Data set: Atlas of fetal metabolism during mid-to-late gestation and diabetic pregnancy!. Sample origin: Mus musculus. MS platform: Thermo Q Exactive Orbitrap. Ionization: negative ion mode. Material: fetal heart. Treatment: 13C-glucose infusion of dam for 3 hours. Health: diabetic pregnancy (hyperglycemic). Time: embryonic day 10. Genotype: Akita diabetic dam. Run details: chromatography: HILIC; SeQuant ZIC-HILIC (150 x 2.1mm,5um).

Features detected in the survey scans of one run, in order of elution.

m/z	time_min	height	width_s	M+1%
333.0125	6.07	2.1e4	13	-
192.0506	6.07	1.9e4	23	-
323.0109	6.07	1.9e4	13	-
189.0037	6.07	1.8e4	16	-
278.9847	6.07	1.7e4	13	-
112.0394	6.07	1.5e4	52	-
138.0300	6.07	1.5e4	22	-
354.0321	6.12	2.3e5	19	15
202.0482	6.12	2.2e5	23	11
170.9962	6.12	2.2e5	147	-
391.1549	6.12	1.8e5	23	14
383.1228	6.12	1.1e5	16	-
154.9465	6.12	7.2e4	46	-
212.0231	6.12	6.6e4	23	-
154.0249	6.12	5.9e4	36	-
137.0266	6.12	5.5e4	110	-
173.9570	6.12	4.9e4	46	-
343.0635	6.12	4.3e4	36	-
171.0769	6.12	4.2e4	36	-
114.0688	6.12	3.5e4	19	-
174.9540	6.12	3.3e4	46	-
200.0230	6.12	2.5e4	20	-
218.0222	6.12	2.5e4	23	-
206.0316	6.12	2.0e4	19	-
325.1441	6.12	2.0e4	27	-
100.0393	6.12	1.3e4	16	-
120.0656	6.17	1.4e5	23	-
215.0922	6.17	1.2e5	33	-
185.0812	6.17	8.7e4	30	-
131.0452	6.17	8.1e4	27	-
363.1540	6.17	7.9e4	20	-
88.0393	6.17	6.7e4	36	-
180.0593	6.17	6.5e4	27	-
304.0807	6.17	3.1e4	30	-
305.0117	6.17	2.9e4	16	-
552.2599	6.17	2.5e4	13	-
360.1432	6.17	2.5e4	17	-
141.0912	6.17	2.4e4	115	-
326.0624	6.17	2.2e4	13	-
244.1191	6.17	2.1e4	55	-
259.1191	6.17	1.7e4	20	-
106.0215	6.17	1.7e4	22	-
110.0349	6.17	1.6e4	20	-
219.0873	6.17	1.4e4	36	-
341.1719	6.23	2.5e5	20	17
252.1091	6.23	1.9e5	20	-
270.0657	6.23	7.8e4	30	-
323.0987	6.23	6.0e4	30	-
277.0866	6.23	5.7e4	20	-
502.2773	6.23	4.4e4	17	-
159.0768	6.23	4.1e4	20	-
154.0137	6.23	3.4e4	36	-
205.0824	6.23	2.9e4	30	-
339.1919	6.23	2.8e4	13	-
174.0768	6.23	2.4e4	45	-
256.0862	6.23	2.3e4	24	-
263.0775	6.23	2.1e4	37	-
362.1363	6.23	1.5e4	17	-
121.0327	6.23	1.5e4	20	-
229.0481	6.28	1.8e5	23	9
220.1188	6.28	1.5e5	24	-
132.0293	6.28	1.5e5	39	-
73.0283	6.28	1.4e5	30	-
327.1598	6.28	1.1e5	27	-
155.0202	6.28	1.1e5	27	-
158.1178	6.28	1.1e5	27	-
436.1228	6.28	8.8e4	20	-
99.0441	6.28	8.3e4	27	-
203.1034	6.28	8.2e4	24	-
417.1521	6.28	7.9e4	20	26
336.0606	6.28	7.9e4	27	-
225.0378	6.28	7.8e4	20	-
160.0971	6.28	7.5e4	27	-
383.2038	6.28	6.5e4	20	-
83.0127	6.28	4.7e4	30	-
206.1029	6.28	4.2e4	27	-
290.0687	6.28	3.9e4	30	-
362.0781	6.28	3.8e4	20	-
145.0609	6.28	3.6e4	30	-
178.1081	6.28	3.6e4	24	-
204.0875	6.28	3.4e4	33	-
243.0875	6.28	2.7e4	113	-
201.0875	6.28	2.6e4	24	-
254.0898	6.28	2.5e4	20	-
361.0556	6.28	2.5e4	54	-
524.2596	6.28	2.4e4	14	-
381.2241	6.28	2.3e4	14	-
140.0014	6.28	2.2e4	27	-
180.5346	6.28	1.9e4	17	-
86.0236	6.28	1.8e4	109	-
170.0203	6.28	1.7e4	30	-
94.9826	6.28	1.7e4	46	-
547.2078	6.28	1.6e4	17	-
206.0093	6.28	1.5e4	14	-
138.0390	6.34	2.4e5	27	-
141.0160	6.34	1.7e5	30	-
262.1300	6.34	1.5e5	24	-
155.9930	6.34	1.1e5	40	-
185.0061	6.34	1.0e5	30	-
96.9764	6.34	9.7e4	228	-
167.0125	6.34	8.4e4	27	-
205.0714	6.34	8.0e4	27	-
299.0735	6.34	7.1e4	24	-
171.9995	6.34	6.5e4	27	-
169.0498	6.34	3.9e4	33	-
544.3093	6.34	3.9e4	14	-
360.1307	6.34	3.8e4	14	-
348.0872	6.34	3.6e4	20	-
162.0400	6.34	3.2e4	56	-
365.0952	6.34	2.7e4	14	-
193.0351	6.34	2.7e4	103	-
184.9690	6.34	2.4e4	53	-
97.0260	6.34	2.3e4	24	-
233.0667	6.34	2.1e4	43	-
144.1022	6.34	2.1e4	17	-
246.9813	6.34	1.9e4	17	-
304.1018	6.34	1.8e4	24	-
160.0608	6.34	1.7e4	39	-
152.0708	6.34	1.6e4	30	-
193.0713	6.34	1.6e4	30	-
176.0560	6.34	1.5e4	17	-
236.1737	6.34	1.4e4	20	-
164.0380	6.40	2.6e5	20	-
243.0276	6.40	6.4e4	20	-
401.1237	6.40	5.9e4	14	-
347.0588	6.40	5.8e4	20	-
182.9966	6.40	5.3e4	131	-
353.1569	6.40	4.9e4	17	-
338.0041	6.40	4.5e4	17	32
224.9991	6.40	4.1e4	27	-
159.0403	6.40	3.9e4	27	-
406.1833	6.40	3.5e4	20	-
198.0766	6.40	3.1e4	24	-
349.1620	6.40	2.8e4	14	-
420.0269	6.40	2.6e4	24	-
218.0669	6.40	2.4e4	20	-
241.0943	6.40	2.1e4	14	-
174.9917	6.40	2.0e4	17	-
417.1898	6.40	1.9e4	17	-
175.0242	6.40	1.7e4	17	-
474.2092	6.40	1.4e4	14	-
168.0579	6.40	1.3e4	20	-
100.9846	6.45	3.0e5	299	-
372.1150	6.45	2.8e5	27	17
236.0775	6.45	2.4e5	24	-
362.1032	6.45	2.0e5	24	13
203.0922	6.45	1.6e5	20	-
315.0934	6.45	1.5e5	24	27
410.1784	6.45	9.2e4	17	-
361.0074	6.45	6.6e4	24	-
88.0029	6.45	3.3e4	34	-
135.0501	6.45	3.2e4	34	-
242.0516	6.45	3.0e4	17	-
195.0745	6.45	3.0e4	14	-
224.0563	6.45	2.9e4	20	-
211.0392	6.45	2.6e4	24	-
321.1136	6.45	2.4e4	14	-
182.9768	6.45	2.3e4	71	-
253.0931	6.45	2.3e4	17	-
158.0452	6.45	2.0e4	20	-
282.0339	6.45	2.0e4	20	-
185.0757	6.45	1.7e4	17	-
184.9955	6.45	1.6e4	24	-
134.9602	6.45	1.5e4	27	-
121.0240	6.45	1.4e4	17	-
130.0136	6.45	1.4e4	14	-
428.1046	6.45	1.3e4	17	-
103.0026	6.51	3.1e5	33	-
190.0140	6.51	1.9e5	27	-
111.0189	6.51	1.6e5	27	-
245.1143	6.51	9.7e4	40	-
135.0234	6.51	5.7e4	27	-
400.1098	6.51	5.0e4	20	-
175.0607	6.51	3.3e4	47	-
343.0883	6.51	3.1e4	20	-
383.1143	6.51	2.7e4	17	-
322.0830	6.51	2.6e4	24	-
74.9926	6.51	2.3e4	58	-
322.1147	6.51	2.1e4	17	-
140.9773	6.51	2.1e4	49	-
328.9254	6.51	1.9e4	13	-
308.9954	6.57	2.3e5	30	12
102.0550	6.57	1.9e5	27	-
122.9666	6.57	6.2e4	55	-
182.9297	6.57	5.7e4	40	-
182.9983	6.57	4.2e4	75	-
482.1283	6.57	3.6e4	13	-
188.9389	6.57	2.9e4	20	-
156.9425	6.57	2.9e4	27	-
284.1002	6.57	2.5e4	13	-
329.0996	6.57	1.5e4	20	-
334.9918	6.62	1.5e5	47	14
316.9810	6.62	1.3e5	33	-
135.0113	6.62	9.1e4	33	-
323.0792	6.62	9.1e4	30	25
303.0585	6.62	8.4e4	17	-
207.0294	6.62	5.2e4	23	-
191.0557	6.62	4.8e4	26	-
157.0108	6.62	4.7e4	13	-
386.9728	6.62	4.1e4	13	-
